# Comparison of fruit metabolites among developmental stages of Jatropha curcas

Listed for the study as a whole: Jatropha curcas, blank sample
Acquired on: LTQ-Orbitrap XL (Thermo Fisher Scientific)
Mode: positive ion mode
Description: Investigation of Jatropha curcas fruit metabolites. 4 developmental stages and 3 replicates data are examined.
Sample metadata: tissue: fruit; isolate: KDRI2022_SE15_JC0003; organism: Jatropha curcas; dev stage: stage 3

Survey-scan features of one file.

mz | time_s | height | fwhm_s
1373.967 | 1228 | 3.1e4 | 12
389.217 | 1230 | 8.9e4 | 7
815.094 | 1230 | 4.9e4 | 29
478.224 | 1230 | 4.9e4 | 7
412.218 | 1231 | 2.9e5 | 9
257.138 | 1231 | 9.5e4 | 9
419.149 | 1231 | 5.8e4 | 7
295.102 | 1231 | 4.8e4 | 9
217.073 | 1231 | 3.9e4 | 7
775.099 | 1231 | 3.7e4 | 21
792.126 | 1231 | 3.5e4 | 18
263.149 | 1231 | 3.5e4 | 11
449.093 | 1233 | 1.0e5 | 10
449.124 | 1233 | 7.7e4 | 9
449.079 | 1233 | 3.3e4 | 7
264.544 | 1235 | 1.2e5 | 10
471.090 | 1235 | 1.1e5 | 10
272.530 | 1235 | 6.8e4 | 8
1034.466 | 1235 | 5.4e4 | 10
332.218 | 1235 | 5.0e4 | 8
468.081 | 1235 | 4.9e4 | 9
374.229 | 1235 | 4.0e4 | 7
329.064 | 1235 | 3.8e4 | 7
590.114 | 1236 | 2.1e5 | 10
346.164 | 1236 | 4.1e4 | 7
179.013 | 1238 | 6.2e4 | 91
1147.153 | 1238 | 4.0e4 | 11
959.101 | 1240 | 1.5e5 | 11
831.089 | 1240 | 1.2e5 | 21
1018.137 | 1240 | 5.7e4 | 18
731.160 | 1240 | 3.5e4 | 7
130.008 | 1242 | 3.0e5 | 90
834.099 | 1242 | 7.6e4 | 32
1127.083 | 1242 | 4.9e4 | 15
397.169 | 1242 | 4.7e4 | 7
1175.064 | 1242 | 3.5e4 | 22
572.027 | 1242 | 3.3e4 | 15
201.993 | 1244 | 9.1e4 | 87
251.034 | 1244 | 8.4e4 | 87
235.175 | 1244 | 6.3e4 | 27
282.021 | 1244 | 4.3e4 | 87
207.985 | 1244 | 4.2e4 | 31
415.198 | 1244 | 4.2e4 | 44
907.193 | 1244 | 3.7e4 | 9
584.551 | 1244 | 3.6e4 | 12
553.595 | 1244 | 3.0e4 | 32
537.048 | 1245 | 3.2e4 | 13
579.149 | 1247 | 1.8e5 | 9
849.761 | 1247 | 9.5e4 | 8
1118.723 | 1247 | 9.5e4 | 32
1123.678 | 1247 | 8.5e4 | 34
563.933 | 1247 | 5.8e4 | 18
1274.137 | 1247 | 5.3e4 | 8
434.202 | 1247 | 4.8e4 | 8
546.612 | 1247 | 3.6e4 | 20
819.917 | 1247 | 3.3e4 | 29
185.117 | 1247 | 3.3e4 | 15
302.207 | 1249 | 2.6e5 | 9
619.093 | 1249 | 1.2e5 | 9
541.615 | 1249 | 8.2e4 | 17
481.229 | 1249 | 7.7e4 | 8
520.333 | 1249 | 7.2e4 | 9
411.951 | 1249 | 6.4e4 | 38
201.008 | 1249 | 5.7e4 | 81
941.089 | 1249 | 5.5e4 | 16
553.261 | 1249 | 3.8e4 | 23
415.448 | 1249 | 3.5e4 | 18
411.700 | 1251 | 6.7e4 | 50
316.223 | 1251 | 6.6e4 | 7
141.959 | 1251 | 4.7e4 | 46
633.072 | 1251 | 4.6e4 | 17
151.039 | 1251 | 3.1e4 | 45
644.054 | 1253 | 7.6e4 | 13
1189.083 | 1253 | 5.6e4 | 16
125.986 | 1253 | 5.1e4 | 55
467.082 | 1253 | 3.8e4 | 15
812.919 | 1253 | 3.6e4 | 22
1173.048 | 1253 | 3.0e4 | 11
235.186 | 1255 | 6.4e4 | 55
546.278 | 1255 | 6.4e4 | 30
1015.090 | 1255 | 4.2e4 | 13
1089.069 | 1255 | 3.2e4 | 16
491.118 | 1257 | 3.3e5 | 9
381.184 | 1257 | 1.3e5 | 7
508.145 | 1257 | 6.1e4 | 9
235.176 | 1257 | 5.3e4 | 23
897.209 | 1257 | 4.9e4 | 7
1034.968 | 1257 | 3.8e4 | 7
802.082 | 1258 | 2.9e5 | 12
412.218 | 1258 | 2.5e5 | 9
1417.186 | 1258 | 1.2e5 | 9
339.107 | 1258 | 7.7e4 | 10
806.141 | 1258 | 4.9e4 | 20
373.113 | 1258 | 3.6e4 | 7
789.115 | 1260 | 4.7e4 | 9
197.081 | 1260 | 3.5e4 | 7
771.104 | 1260 | 3.4e4 | 9
481.098 | 1262 | 1.3e5 | 9
383.206 | 1262 | 5.0e4 | 9
265.143 | 1262 | 4.7e4 | 9
279.170 | 1263 | 9.7e4 | 14
525.034 | 1263 | 4.6e4 | 15
235.187 | 1263 | 4.5e4 | 19
545.547 | 1265 | 9.9e4 | 42
863.973 | 1265 | 8.7e4 | 42
817.073 | 1265 | 5.9e4 | 30
307.001 | 1265 | 5.6e4 | 42
1030.138 | 1265 | 3.8e4 | 25
360.213 | 1265 | 3.7e4 | 7
1080.074 | 1267 | 1.1e5 | 42
815.094 | 1267 | 1.0e5 | 18
1155.101 | 1267 | 8.5e4 | 8
537.057 | 1267 | 7.2e4 | 40
1295.457 | 1267 | 7.1e4 | 42
907.193 | 1267 | 3.9e4 | 8
1057.059 | 1267 | 3.4e4 | 40
1016.058 | 1267 | 3.2e4 | 19
235.175 | 1270 | 6.7e4 | 37
397.169 | 1270 | 6.6e4 | 7
799.103 | 1270 | 6.5e4 | 12
800.031 | 1270 | 4.9e4 | 20
785.084 | 1270 | 4.2e4 | 17
465.233 | 1270 | 3.6e4 | 7
1034.069 | 1270 | 3.6e4 | 39
451.160 | 1270 | 3.2e4 | 7
797.083 | 1272 | 2.1e5 | 10
545.045 | 1272 | 1.9e5 | 40
992.070 | 1272 | 1.4e5 | 44
863.639 | 1272 | 1.1e5 | 40
553.032 | 1272 | 5.4e4 | 35
1037.572 | 1272 | 5.0e4 | 30
1021.096 | 1272 | 3.3e4 | 28
1021.037 | 1273 | 7.7e4 | 42
187.126 | 1275 | 1.3e5 | 1248
1007.040 | 1275 | 1.1e5 | 44
1029.084 | 1275 | 9.2e4 | 28
532.518 | 1275 | 6.5e4 | 39
537.558 | 1275 | 5.0e4 | 35
1187.000 | 1275 | 3.6e4 | 25
276.180 | 1275 | 3.3e4 | 12
806.141 | 1277 | 2.1e5 | 10
1294.454 | 1277 | 6.5e4 | 44
138.055 | 1277 | 6.0e4 | 12
1021.597 | 1277 | 3.3e4 | 37
969.085 | 1277 | 3.3e4 | 20
799.094 | 1278 | 1.3e5 | 22
1186.666 | 1278 | 4.4e4 | 15
102.093 | 1278 | 4.0e4 | 8
235.175 | 1280 | 7.8e4 | 39
524.532 | 1280 | 6.2e4 | 40
1295.958 | 1280 | 4.1e4 | 30
1472.599 | 1280 | 3.0e4 | 23
863.305 | 1282 | 1.2e5 | 40
769.088 | 1282 | 3.8e4 | 8
784.059 | 1282 | 3.4e4 | 23
1100.110 | 1282 | 3.4e4 | 46
988.057 | 1282 | 3.2e4 | 22
991.066 | 1283 | 3.0e5 | 42
516.028 | 1283 | 5.9e4 | 39
1186.332 | 1283 | 5.1e4 | 27
553.263 | 1283 | 4.3e4 | 8
1028.122 | 1285 | 5.1e4 | 35
1037.071 | 1285 | 4.1e4 | 37
943.105 | 1285 | 3.7e4 | 15
235.169 | 1285 | 3.5e4 | 22
799.133 | 1287 | 3.9e4 | 25
798.993 | 1287 | 3.7e4 | 34
996.043 | 1287 | 3.2e4 | 27
235.186 | 1288 | 4.0e4 | 12
321.060 | 1288 | 3.2e4 | 8
515.527 | 1290 | 1.2e5 | 42
473.108 | 1290 | 1.1e5 | 9
467.118 | 1290 | 7.1e4 | 10
1099.106 | 1290 | 5.9e4 | 39
799.112 | 1290 | 4.0e4 | 33
508.145 | 1292 | 1.1e5 | 10
561.082 | 1292 | 3.1e4 | 9
1289.174 | 1292 | 3.0e4 | 9
491.286 | 1293 | 2.4e5 | 7
487.242 | 1293 | 2.2e5 | 9
517.538 | 1293 | 7.1e4 | 42
305.065 | 1293 | 6.0e4 | 9
534.936 | 1293 | 4.3e4 | 24
897.220 | 1295 | 1.9e5 | 9
813.078 | 1295 | 1.1e5 | 15
597.181 | 1295 | 3.3e4 | 9
1184.127 | 1297 | 2.6e5 | 12
346.655 | 1297 | 9.4e4 | 9
825.356 | 1297 | 6.4e4 | 7
1000.125 | 1299 | 3.1e4 | 14
212.118 | 1300 | 2.1e5 | 10
795.346 | 1302 | 3.3e5 | 7
785.083 | 1302 | 2.5e5 | 10
882.215 | 1302 | 1.7e5 | 9
972.132 | 1302 | 8.5e4 | 10
608.385 | 1302 | 5.4e4 | 9
369.118 | 1302 | 3.8e4 | 7
336.192 | 1306 | 3.7e4 | 11
415.198 | 1307 | 4.7e4 | 26
366.202 | 1307 | 3.1e4 | 9
